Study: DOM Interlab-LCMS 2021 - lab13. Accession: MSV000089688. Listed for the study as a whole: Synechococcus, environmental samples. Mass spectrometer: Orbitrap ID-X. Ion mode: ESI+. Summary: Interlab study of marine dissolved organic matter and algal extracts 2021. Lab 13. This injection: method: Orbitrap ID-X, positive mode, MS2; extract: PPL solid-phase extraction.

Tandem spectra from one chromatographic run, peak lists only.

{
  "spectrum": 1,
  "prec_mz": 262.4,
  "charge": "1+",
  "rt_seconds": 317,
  "peaks": [[69.1,1159],[82.1,115],[86.2,1307],[131.2,108],[142.2,541],[148.2,259],[149.2,1426],[167.2,291],[170.2,158],[173.3,429],[174.2,483],[199.3,523],[202.3,1863],[216.3,423],[217.3,4350],[220.3,2614],[234.4,1783],[262.4,9999],[262.4,414],[262.4,839]]
}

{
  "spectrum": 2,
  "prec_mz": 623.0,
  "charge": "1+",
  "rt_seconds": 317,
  "peaks": [[81.1,839],[84.1,588],[87.1,1086],[89.1,3435],[95.1,2125],[98.1,347],[99.1,417],[99.1,1045],[111.2,3139],[133.2,4555],[137.2,1066],[140.2,358],[146.8,473],[146.9,604],[146.9,468],[155.2,825],[163.1,456],[173.5,629],[173.5,574],[199.3,2729],[212.3,2171],[243.4,3706],[244.4,629],[287.4,624],[326.7,431],[499.8,460],[565.1,474],[569.8,690],[587.8,613],[605.8,875],[605.9,9999],[606.9,3225],[622.8,703],[623.0,691]]
}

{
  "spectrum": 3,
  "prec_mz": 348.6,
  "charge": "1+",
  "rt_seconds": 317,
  "peaks": [[101.2,123],[109.2,225],[124.2,540],[169.3,466],[173.5,195],[248.4,179],[289.4,175],[313.4,128],[316.5,367],[317.4,281],[317.5,195],[331.5,150],[348.5,416],[348.5,339],[348.5,968],[348.6,9999]]
}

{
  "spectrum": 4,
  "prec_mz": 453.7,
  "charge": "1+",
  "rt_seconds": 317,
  "peaks": [[173.5,1400],[373.5,885],[391.5,749],[401.5,951],[404.5,860],[418.6,1157],[419.5,803],[419.6,2544],[421.5,689],[421.6,900],[435.6,774],[435.6,1274],[436.6,1006],[436.6,1852],[437.5,715],[437.6,2023],[453.6,1389],[453.7,9999]]
}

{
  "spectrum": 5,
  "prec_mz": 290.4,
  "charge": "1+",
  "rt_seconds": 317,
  "peaks": [[101.2,1874],[109.2,1733],[111.2,1514],[121.2,1019],[123.2,817],[127.2,2656],[139.2,1721],[157.3,563],[167.3,1725],[169.3,9999],[185.3,1195],[227.4,2566],[255.4,526],[273.4,1363],[290.4,1072],[290.5,1798]]
}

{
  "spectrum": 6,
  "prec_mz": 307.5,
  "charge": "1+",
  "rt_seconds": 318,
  "peaks": [[188.3,676],[220.3,846],[229.4,525],[230.3,866],[233.4,876],[243.3,203],[247.4,1266],[247.4,511],[248.4,3774],[275.4,6747],[276.4,790],[289.4,628],[289.4,2256],[290.4,556],[307.4,1792],[307.5,9999],[307.5,1145]]
}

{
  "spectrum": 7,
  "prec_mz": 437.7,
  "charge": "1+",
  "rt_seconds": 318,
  "peaks": [[120.2,213],[346.5,226],[385.5,234],[403.5,362],[403.5,531],[405.5,413],[405.6,493],[406.6,362],[419.6,338],[419.6,526],[420.6,457],[420.6,762],[421.5,276],[421.6,638],[437.6,683],[437.6,3159],[437.7,9999],[437.7,228]]
}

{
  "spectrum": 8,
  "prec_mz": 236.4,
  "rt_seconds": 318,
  "peaks": [[59.1,899],[110.1,349],[123.2,208],[147.2,925],[161.2,1684],[173.5,875],[173.5,537],[176.2,660],[176.3,5361],[176.3,566],[177.2,367],[204.3,812],[204.3,8720],[204.3,660],[218.4,617],[236.3,1374],[236.4,9447],[236.4,9999],[236.4,2685]]
}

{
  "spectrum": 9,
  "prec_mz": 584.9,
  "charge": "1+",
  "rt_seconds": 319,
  "peaks": [[83.1,2795],[88.2,476],[96.2,788],[112.2,1658],[114.2,973],[124.2,9999],[125.2,784],[126.2,1650],[127.2,384],[128.2,745],[128.2,697],[156.3,2846],[170.2,2566],[173.5,2846],[184.3,506],[188.3,9232],[189.3,932],[220.0,298],[305.7,313],[531.7,505],[549.7,710],[550.7,496],[567.7,370],[567.8,549],[584.8,2107],[584.9,1634]]
}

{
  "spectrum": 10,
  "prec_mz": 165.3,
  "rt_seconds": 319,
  "peaks": [[55.1,1175],[67.1,2223],[79.1,3159],[81.1,1307],[85.1,1031],[91.1,2236],[95.1,3457],[97.1,373],[101.1,443],[105.2,3015],[119.2,3278],[121.2,4819],[123.2,392],[123.2,6113],[124.2,9999],[135.8,335],[135.8,319],[137.2,4272],[146.8,313],[146.8,331],[146.9,437],[147.2,1787],[147.2,4956],[152.2,2514],[153.0,352],[165.3,6982],[165.3,5175],[165.3,4084]]
}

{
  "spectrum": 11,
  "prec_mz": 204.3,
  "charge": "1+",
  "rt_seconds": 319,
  "peaks": [[79.1,433],[81.2,836],[95.2,1151],[101.1,69],[105.2,343],[123.2,2467],[141.2,716],[151.2,690],[161.3,648],[169.3,673],[176.3,304],[187.3,1816],[189.3,476],[204.3,179],[204.3,160],[204.3,9999],[204.4,265]]
}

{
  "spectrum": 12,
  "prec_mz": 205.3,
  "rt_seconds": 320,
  "peaks": [[55.1,308],[62.1,272],[81.2,1016],[95.2,597],[96.2,1188],[105.2,674],[123.2,1019],[124.2,2425],[136.1,278],[142.2,753],[145.2,742],[146.8,290],[146.9,381],[146.9,288],[149.2,408],[152.2,1001],[170.3,762],[187.3,3427],[188.3,2329],[190.3,649],[205.3,1073],[205.3,978],[205.3,9999]]
}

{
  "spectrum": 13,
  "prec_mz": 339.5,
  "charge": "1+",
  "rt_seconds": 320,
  "peaks": [[80.1,232],[88.1,1315],[173.5,229],[175.3,330],[203.3,560],[251.4,3527],[252.4,332],[265.4,892],[280.4,326],[293.4,321],[307.4,230],[309.5,863],[324.5,3562],[325.5,485],[339.5,355],[339.5,9999]]
}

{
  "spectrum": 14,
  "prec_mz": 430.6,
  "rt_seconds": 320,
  "peaks": [[173.5,2171],[246.2,3693],[289.4,2702],[317.4,2871],[335.4,1134],[335.4,3191],[345.4,2407],[349.5,4357],[363.5,3322],[367.5,3254],[373.2,7782],[377.5,6362],[377.5,2717],[381.5,1265],[381.5,2827],[390.3,2096],[395.5,2607],[395.5,9999],[395.6,2236],[413.6,5351],[430.6,3779],[430.7,3676]]
}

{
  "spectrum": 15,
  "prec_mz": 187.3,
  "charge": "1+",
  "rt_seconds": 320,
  "peaks": [[55.1,329],[67.1,760],[79.1,2634],[81.2,4331],[95.2,7402],[105.2,1857],[109.2,269],[123.2,9999],[141.2,1394],[151.2,2120],[169.3,1003],[187.3,873]]
}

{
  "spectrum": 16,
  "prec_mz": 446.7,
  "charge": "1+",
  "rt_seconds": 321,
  "peaks": [[87.1,2378],[89.1,5878],[103.1,9999],[131.2,1307],[133.2,5136],[147.2,1215],[163.3,497],[175.3,857],[177.3,1772],[191.3,597],[235.4,1012],[365.5,488],[379.5,462],[393.5,439],[411.5,654],[429.6,519],[429.7,6450],[430.7,928],[446.6,647],[446.7,1567],[446.7,1215]]
}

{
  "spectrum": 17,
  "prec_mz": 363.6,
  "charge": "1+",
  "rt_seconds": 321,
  "peaks": [[105.2,628],[118.2,337],[119.2,316],[145.2,235],[173.5,236],[229.4,216],[246.4,219],[303.4,206],[319.5,980],[331.5,398],[345.5,301],[346.5,227],[363.5,1860],[363.6,1559],[363.6,4321],[363.6,9999]]
}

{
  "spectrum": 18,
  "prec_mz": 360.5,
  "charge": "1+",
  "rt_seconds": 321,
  "peaks": [[84.1,675],[86.2,1592],[116.2,1164],[144.2,2851],[157.3,745],[174.3,832],[176.3,2198],[279.4,442],[293.4,446],[297.4,426],[307.4,532],[311.4,207],[325.5,985],[360.5,543],[360.5,9999],[360.6,5112],[360.6,1042]]
}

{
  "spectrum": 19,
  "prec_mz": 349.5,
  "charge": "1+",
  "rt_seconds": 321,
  "peaks": [[74.1,201],[100.2,589],[102.2,2311],[128.2,2634],[188.3,9999],[189.3,668],[349.5,424],[349.5,551],[349.5,465],[349.6,483]]
}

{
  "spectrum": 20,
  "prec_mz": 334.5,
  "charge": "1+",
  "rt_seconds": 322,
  "peaks": [[124.2,281],[173.5,186],[271.4,234],[275.4,184],[293.4,153],[303.4,501],[316.5,1492],[317.4,227],[334.5,9999]]
}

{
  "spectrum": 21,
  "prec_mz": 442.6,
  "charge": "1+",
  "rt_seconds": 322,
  "peaks": [[329.4,3591],[345.6,2849],[347.5,3349],[361.5,4187],[375.5,3298],[379.5,2854],[389.5,4404],[389.5,2898],[393.5,4004],[407.5,2610],[407.5,9999],[407.6,3525],[408.5,2873],[425.6,8056],[426.6,2444],[442.6,6362],[442.6,4414],[442.8,2408]]
}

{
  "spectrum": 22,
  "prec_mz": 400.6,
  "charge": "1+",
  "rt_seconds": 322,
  "peaks": [[261.3,3008],[261.4,3657],[289.4,2046],[289.4,4338],[307.4,4121],[317.4,3103],[321.4,3689],[321.5,3601],[335.4,1514],[335.4,4016],[339.4,4233],[339.5,3420],[349.5,7538],[353.4,3149],[367.5,9613],[367.5,9999],[384.6,6625],[385.5,4438],[385.5,3254]]
}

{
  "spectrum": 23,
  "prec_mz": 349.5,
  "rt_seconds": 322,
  "peaks": [[70.1,201],[74.1,224],[100.2,576],[102.2,2407],[128.2,2834],[173.5,224],[188.3,9999],[189.3,532],[257.3,214],[317.4,230],[331.5,222],[349.5,755],[349.5,399],[349.5,1128],[349.6,827]]
}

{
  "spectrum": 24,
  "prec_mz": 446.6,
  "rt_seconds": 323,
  "peaks": [[87.1,3249],[89.1,5488],[103.1,9999],[133.2,5463],[177.3,1561],[333.4,1528],[351.5,2553],[365.5,1728],[379.5,1828],[383.5,1711],[393.5,2727],[393.5,2120],[397.5,1766],[411.5,4565],[411.6,2400],[429.6,2125],[429.7,6035],[430.7,1051],[446.6,4370],[446.7,4043],[446.7,2178]]
}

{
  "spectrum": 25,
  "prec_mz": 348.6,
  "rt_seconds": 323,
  "peaks": [[70.1,286],[100.2,435],[102.2,2159],[128.2,2418],[188.3,9999],[257.3,287],[317.4,355],[317.5,250],[331.5,323],[348.5,562],[348.5,1271],[348.6,3457],[348.6,261]]
}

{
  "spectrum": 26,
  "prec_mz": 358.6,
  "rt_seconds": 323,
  "peaks": [[89.1,4738],[103.2,4814],[133.2,3037],[147.2,2524],[148.3,4895],[263.4,2143],[277.4,1877],[295.4,1810],[305.4,1798],[309.4,2322],[323.4,4411],[323.5,1708],[341.5,3344],[341.6,3564],[358.6,9999],[358.6,1711]]
}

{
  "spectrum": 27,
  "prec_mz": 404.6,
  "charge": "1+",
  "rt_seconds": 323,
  "peaks": [[215.4,1551],[277.3,472],[291.4,956],[309.4,1092],[319.4,823],[323.4,1182],[337.4,991],[341.5,1149],[351.5,1462],[355.5,980],[369.5,2514],[369.5,1174],[373.5,939],[387.5,1114],[387.5,938],[404.6,2727],[404.6,9999],[404.6,4772]]
}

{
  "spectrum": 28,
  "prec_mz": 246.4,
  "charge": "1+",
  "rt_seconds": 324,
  "peaks": [[109.2,944],[109.2,1324],[133.2,2287],[137.2,655],[151.3,1407],[154.3,4965],[161.3,777],[169.3,916],[172.3,9999],[173.5,865],[179.3,1272],[214.3,550],[228.3,1341],[246.4,1377],[246.4,7538],[246.4,6913],[246.4,7514]]
}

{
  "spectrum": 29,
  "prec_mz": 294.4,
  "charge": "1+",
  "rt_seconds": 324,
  "peaks": [[91.1,1581],[121.2,1938],[124.2,3767],[127.2,901],[176.2,1389],[190.3,1378],[197.2,969],[204.3,3296],[218.3,1344],[222.4,2673],[232.3,1953],[236.3,1620],[236.4,2766],[264.3,2795],[264.4,9999],[278.4,1451],[278.4,2505],[278.5,1898]]
}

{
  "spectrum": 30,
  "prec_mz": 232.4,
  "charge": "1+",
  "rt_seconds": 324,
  "peaks": [[69.1,377],[69.1,3188],[72.2,594],[79.1,343],[87.1,762],[87.2,292],[96.2,1022],[97.2,483],[101.1,241],[114.2,9999],[129.2,1975],[146.3,4812],[172.3,543],[200.3,1413],[214.4,2527],[232.4,595],[232.4,2401],[232.4,806]]
}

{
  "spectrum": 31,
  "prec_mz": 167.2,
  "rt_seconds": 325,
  "peaks": [[57.0,661],[57.1,670],[79.1,1233],[81.2,552],[85.0,9999],[93.2,890],[95.1,491],[103.1,2500],[107.2,756],[107.2,1008],[109.2,671],[121.1,628],[121.2,772],[121.2,597],[125.2,883],[126.1,493],[135.2,439],[144.1,353],[149.2,818],[167.2,1445],[167.3,685],[167.3,2395],[167.3,712]]
}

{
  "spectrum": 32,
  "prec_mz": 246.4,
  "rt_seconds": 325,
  "peaks": [[86.2,1476],[87.2,1097],[109.2,918],[109.2,1039],[128.2,780],[133.2,1653],[146.9,286],[154.3,2561],[165.3,760],[169.3,769],[172.3,5927],[179.3,925],[228.3,1420],[246.4,1857],[246.4,8525],[246.4,3999],[246.4,9999]]
}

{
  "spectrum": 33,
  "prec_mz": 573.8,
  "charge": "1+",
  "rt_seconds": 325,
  "peaks": [[84.1,3266],[86.2,1157],[144.2,9999],[150.2,3186],[161.3,1276],[173.5,3889],[182.3,7641],[183.3,1009],[210.3,3623],[227.3,3127],[255.4,2135],[269.4,5253],[270.4,1088],[287.4,1778],[353.5,1243],[370.5,1424],[481.7,2673],[482.7,915],[496.7,975],[507.6,796],[511.7,621],[513.7,6352],[514.7,2766],[521.6,514],[521.7,1526],[521.7,521],[538.7,573],[539.7,1236],[539.7,1308],[541.8,3737],[542.8,2712],[556.8,787],[557.7,612],[557.7,625],[573.7,876],[573.8,2578]]
}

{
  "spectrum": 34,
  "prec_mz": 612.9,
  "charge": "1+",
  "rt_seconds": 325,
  "peaks": [[110.2,314],[124.2,1365],[125.2,1283],[142.2,2363],[166.3,457],[173.5,834],[184.3,9999],[185.3,768],[201.3,276],[216.3,952],[612.9,347]]
}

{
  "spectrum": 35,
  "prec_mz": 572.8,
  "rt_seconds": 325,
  "peaks": [[84.1,1933],[86.2,1166],[116.2,989],[122.2,1027],[144.2,9999],[146.8,572],[146.9,514],[146.9,548],[150.2,2722],[174.3,1113],[182.3,6840],[210.3,3606],[227.3,4082],[255.4,2190],[269.4,5405],[287.4,1542],[329.2,455],[353.5,1618],[370.5,1452],[430.6,1634],[441.5,476],[473.6,559],[481.7,4226],[496.7,1072],[513.7,9594],[519.7,521],[520.7,704],[537.7,612],[537.7,1083],[538.7,688],[541.8,7201],[555.8,610],[572.8,809],[572.9,479],[572.9,617]]
}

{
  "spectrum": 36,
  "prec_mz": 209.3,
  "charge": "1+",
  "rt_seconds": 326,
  "peaks": [[55.1,328],[81.1,1636],[81.2,621],[85.0,2959],[86.0,334],[93.2,536],[95.1,9999],[99.1,654],[103.1,551],[105.2,513],[109.2,737],[121.1,339],[126.1,258],[144.1,443],[149.2,474],[149.2,773],[149.2,1402],[149.3,1898],[151.2,8866],[173.5,1561],[177.2,313],[191.3,658],[209.3,560],[209.3,558],[209.3,897],[209.4,1044]]
}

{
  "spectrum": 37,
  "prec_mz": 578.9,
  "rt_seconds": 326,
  "peaks": [[83.2,599],[86.2,1141],[87.0,705],[89.1,6742],[97.2,631],[110.2,652],[117.9,609],[121.2,592],[133.2,6230],[170.3,689],[173.5,6347],[174.3,743],[177.3,974],[191.8,707],[201.3,645],[208.4,629],[233.9,608],[245.4,1337],[262.9,659],[267.4,655],[277.1,704],[415.7,9999],[416.7,2379],[493.6,689],[507.7,679],[511.7,807],[515.7,716],[547.7,713],[562.7,1058],[578.8,1267],[578.8,2148],[578.9,1359]]
}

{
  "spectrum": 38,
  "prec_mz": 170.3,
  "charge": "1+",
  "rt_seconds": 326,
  "peaks": [[55.1,1317],[55.1,9999],[56.0,212],[57.1,2243],[67.1,2062],[69.1,668],[79.1,4035],[81.2,1600],[83.2,5629],[93.2,1627],[97.2,5820],[107.2,5082],[115.1,386],[124.2,3964],[125.2,5063],[129.1,213],[135.2,2519],[142.3,2481],[152.3,2334],[153.2,1241],[170.3,6264]]
}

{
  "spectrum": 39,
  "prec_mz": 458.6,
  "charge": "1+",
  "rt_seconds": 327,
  "peaks": [[89.1,5976],[133.2,3579],[331.4,1255],[345.4,2854],[363.5,4807],[373.5,1849],[373.5,2446],[377.5,1178],[377.5,4382],[391.5,3571],[395.5,2934],[405.5,5434],[405.6,5429],[409.5,2802],[423.5,1283],[423.5,9999],[423.6,6274],[441.6,5229],[441.6,2827],[458.6,4853],[458.7,3513]]
}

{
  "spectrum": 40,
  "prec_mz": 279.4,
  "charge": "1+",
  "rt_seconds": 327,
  "peaks": [[72.2,9999],[149.2,234],[173.5,216],[219.3,955],[220.3,257],[247.4,653],[248.3,233],[248.4,359],[261.4,276],[262.4,247],[266.4,1988],[279.4,1996],[279.4,898],[279.4,2331],[279.5,216]]
}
